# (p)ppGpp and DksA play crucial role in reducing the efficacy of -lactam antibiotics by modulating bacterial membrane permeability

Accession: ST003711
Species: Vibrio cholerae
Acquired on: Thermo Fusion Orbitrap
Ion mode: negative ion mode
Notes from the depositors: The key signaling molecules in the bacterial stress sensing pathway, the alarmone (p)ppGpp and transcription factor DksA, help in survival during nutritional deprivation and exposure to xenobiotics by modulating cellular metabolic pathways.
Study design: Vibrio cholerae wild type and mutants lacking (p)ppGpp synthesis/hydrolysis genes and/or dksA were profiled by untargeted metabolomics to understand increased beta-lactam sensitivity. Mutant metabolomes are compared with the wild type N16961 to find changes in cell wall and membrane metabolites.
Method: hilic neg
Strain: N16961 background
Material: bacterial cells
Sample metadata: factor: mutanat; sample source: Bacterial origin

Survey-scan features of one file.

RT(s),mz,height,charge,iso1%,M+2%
240,688.3835,1.2e4,-,-,-
240,538.5208,1.0e4,-,-,-
240,357.7189,9.5e3,-,-,-
240,234.9992,8.7e3,-,-,-
240,300.8693,8.0e3,-,-,-
240,346.9283,7.6e3,-,-,-
240,674.4069,7.2e3,-,-,-
240,612.4537,7.2e3,-,-,-
240,702.3600,5.9e3,-,-,-
240,169.0870,5.7e3,-,-,-
240,984.1134,5.2e3,-,-,-
240,202.9605,5.1e3,-,-,-
242,93.0456,2.4e4,-,-,-
242,630.4248,1.1e4,-,-,-
242,486.5540,9.7e3,-,-,-
242,158.9950,8.7e3,-,-,-
242,159.0298,8.5e3,-,-,-
242,509.5785,8.1e3,-,-,-
242,155.0461,7.0e3,-,-,-
242,544.5129,6.3e3,-,-,-
242,745.5021,5.7e3,-,-,-
242,676.4041,5.6e3,-,-,-
242,120.9287,4.9e3,-,-,-
244,480.5622,2.4e4,-,-,-
244,167.0210,1.8e4,-,-,-
244,173.0567,1.6e4,-,-,-
244,464.5877,1.3e4,-,-,-
244,542.5152,1.1e4,-,-,-
244,686.3863,9.6e3,-,-,-
244,524.6382,8.7e3,-,-,-
244,114.9339,6.7e3,-,-,-
244,187.0379,6.5e3,-,-,-
244,173.1182,6.4e3,-,-,-
244,298.7520,6.2e3,-,-,-
244,764.3137,5.7e3,-,-,-
246,117.0067,7.9e3,-,-,-
246,244.0658,7.4e3,-,-,-
246,385.1008,6.6e3,-,-,-
246,95.0249,5.6e3,-,-,-
246,85.0042,4.8e3,-,-,-
247,304.8377,3.7e4,-,-,-
247,277.8610,3.3e4,-,-,-
247,238.9367,2.9e4,-,-,-
247,340.8144,2.6e4,-,-,-
247,376.7731,2.5e4,-,-,-
247,201.9969,2.5e4,-,-,-
247,286.8666,2.4e4,-,-,-
247,264.8846,2.2e4,-,-,-
247,230.9050,2.1e4,-,-,-
247,250.1451,1.9e4,-,-,-
247,526.6355,1.8e4,-,-,-
247,360.7992,1.7e4,-,-,-
247,348.9139,1.6e4,-,-,-
247,212.9339,1.5e4,-,-,-
247,362.7963,1.5e4,-,-,-
247,510.6614,1.4e4,-,-,-
247,312.8694,1.3e4,-,-,-
247,117.0336,1.3e4,-,-,-
247,434.7316,1.3e4,-,-,-
247,534.7530,1.2e4,-,-,-
247,498.7766,1.0e4,-,-,-
247,154.9751,1.0e4,-,-,-
247,420.8673,9.9e3,-,-,-
247,306.8353,9.9e3,-,-,-
247,532.7558,9.7e3,-,-,-
247,584.5943,9.2e3,-,-,-
247,508.6642,9.0e3,-,-,-
247,676.4983,8.6e3,-,-,-
247,324.8405,7.5e3,-,-,-
247,604.5630,7.3e3,-,-,-
247,516.7817,6.5e3,-,-,-
247,357.2146,6.5e3,-,-,-
247,662.5214,6.1e3,-,-,-
249,302.8405,4.8e4,-,-,-
249,192.9489,4.5e4,-,-,-
249,279.8580,3.6e4,-,-,-
249,242.0784,3.2e4,-,-,-
249,217.9709,3.0e4,-,-,-
249,346.9345,2.8e4,-,-,-
249,216.9447,2.6e4,-,-,-
249,338.8172,2.5e4,-,-,-
249,176.9749,1.8e4,-,-,-
249,310.9579,1.8e4,-,-,-
249,458.8231,1.7e4,-,-,-
249,288.8637,1.6e4,-,-,-
249,460.8205,1.6e4,-,-,-
249,333.0232,1.5e4,-,-,-
249,384.8905,1.4e4,-,-,-
249,266.8818,1.3e4,-,-,-
249,186.8285,1.3e4,-,-,-
249,241.8843,1.2e4,-,-,-
249,342.8117,1.2e4,-,-,-
249,348.9319,1.1e4,-,-,-
249,235.9186,1.1e4,-,-,-
249,422.8647,1.1e4,-,-,-
249,414.7472,1.1e4,-,-,-
249,281.8551,1.0e4,-,-,-
249,252.9524,1.0e4,-,-,-
249,600.5683,9.7e3,-,-,-
249,442.8491,9.4e3,-,-,-
249,364.7938,9.3e3,-,-,-
249,214.9964,8.8e3,-,-,-
249,200.9807,8.5e3,-,-,-
249,660.5242,8.5e3,-,-,-
249,386.8878,8.1e3,-,-,-
249,332.9399,8.0e3,-,-,-
249,222.9628,8.0e3,-,-,-
249,444.8464,6.7e3,-,-,-
249,658.5272,6.6e3,-,-,-
249,678.4956,6.6e3,-,-,-
249,314.8668,6.2e3,-,-,-
249,588.5889,6.2e3,-,-,-
249,518.7790,6.1e3,-,-,-
249,361.0891,6.1e3,-,-,-
249,682.6182,5.8e3,-,-,-
249,93.0344,5.7e3,-,-,-
249,398.7731,5.5e3,-,-,-
249,736.4539,5.4e3,-,-,-
249,317.0493,5.1e3,-,-,-
249,337.0904,5.1e3,-,-,-
251,184.8315,4.4e4,-,-,-
251,274.0934,3.8e4,-,-,-
251,149.0454,3.7e4,-,-,-
251,135.0310,1.9e4,-,-,-
251,117.0345,1.5e4,-,-,-
251,512.6587,1.4e4,-,-,-
251,438.7263,1.1e4,-,-,-
251,187.0472,9.3e3,-,-,-
251,248.9107,7.8e3,-,-,-
251,185.0221,7.3e3,-,-,-
251,243.8814,7.2e3,-,-,-
251,416.7444,6.6e3,-,-,-
251,154.8686,6.6e3,-,-,-
251,223.0240,6.3e3,-,-,-
253,452.7030,2.9e4,-,-,-
253,378.7704,2.5e4,-,-,-
253,454.7004,2.1e4,-,-,-
253,528.6329,2.1e4,-,-,-
253,436.7289,2.0e4,-,-,-
253,450.7057,2.0e4,-,-,-
253,380.7677,1.5e4,-,-,-
253,472.1323,1.3e4,-,-,-
253,586.5916,1.2e4,-,-,-
253,185.1547,1.1e4,-,-,-
253,496.7789,8.3e3,-,-,-
253,412.7500,6.9e3,-,-,-
253,380.8894,6.6e3,-,-,-
255,359.1251,1.3e4,-,-,-
255,602.5658,1.1e4,-,-,-
255,530.6304,8.0e3,-,-,-
255,456.6978,7.1e3,-,-,-
255,494.6876,6.2e3,-,-,-
255,110.0246,5.0e3,-,-,-
256,344.1829,7.7e3,-,-,-
256,343.1989,6.3e3,-,-,-
258,334.6943,5.5e4,-,-,-
258,398.1306,1.7e4,-,-,-
258,464.0148,1.4e4,-,-,-
258,467.2441,1.2e4,-,-,-
258,372.2142,9.9e3,-,-,-
258,616.4480,9.8e3,-,-,-
258,560.4867,8.1e3,-,-,-
258,338.6888,7.6e3,-,-,-
258,153.0304,6.5e3,-,-,-
260,690.3806,1.7e4,-,-,-
260,248.1739,8.5e3,-,-,-
260,634.4195,7.7e3,-,-,-
260,986.1114,5.8e3,-,-,-
260,502.6568,5.2e3,-,-,-
262,238.0044,2.7e4,-,-,-
262,556.4920,1.7e4,-,-,-
262,558.4892,1.4e4,-,-,-
262,246.0732,1.2e4,-,-,-
262,632.4221,1.2e4,-,-,-
262,702.3599,6.8e3,-,-,-
262,628.4275,6.5e3,-,-,-
262,276.8248,6.2e3,-,-,-
262,338.0187,6.1e3,-,-,-
262,672.4099,6.0e3,-,-,-
262,214.9600,4.9e3,-,-,-
262,500.6589,4.8e3,-,-,-
263,214.0488,2.6e4,-,-,-
263,151.0611,1.5e4,-,-,-
263,240.0015,8.8e3,-,-,-
263,139.9754,6.7e3,-,-,-
263,544.5128,5.9e3,-,-,-
265,326.1096,1.6e4,-,-,-
265,466.0121,1.3e4,-,-,-
265,144.0453,1.2e4,-,-,-
265,132.0301,1.1e4,-,-,-
265,417.1014,8.8e3,-,-,-
265,127.0148,7.2e3,-,-,-
265,232.0827,7.0e3,-,-,-
265,178.9518,6.9e3,-,-,-
265,222.0304,6.6e3,-,-,-
265,343.7421,5.7e3,-,-,-
265,104.9537,5.2e3,-,-,-
265,276.8640,5.2e3,-,-,-
267,349.1254,5.2e4,1,16,-
267,201.9679,3.9e4,-,-,-
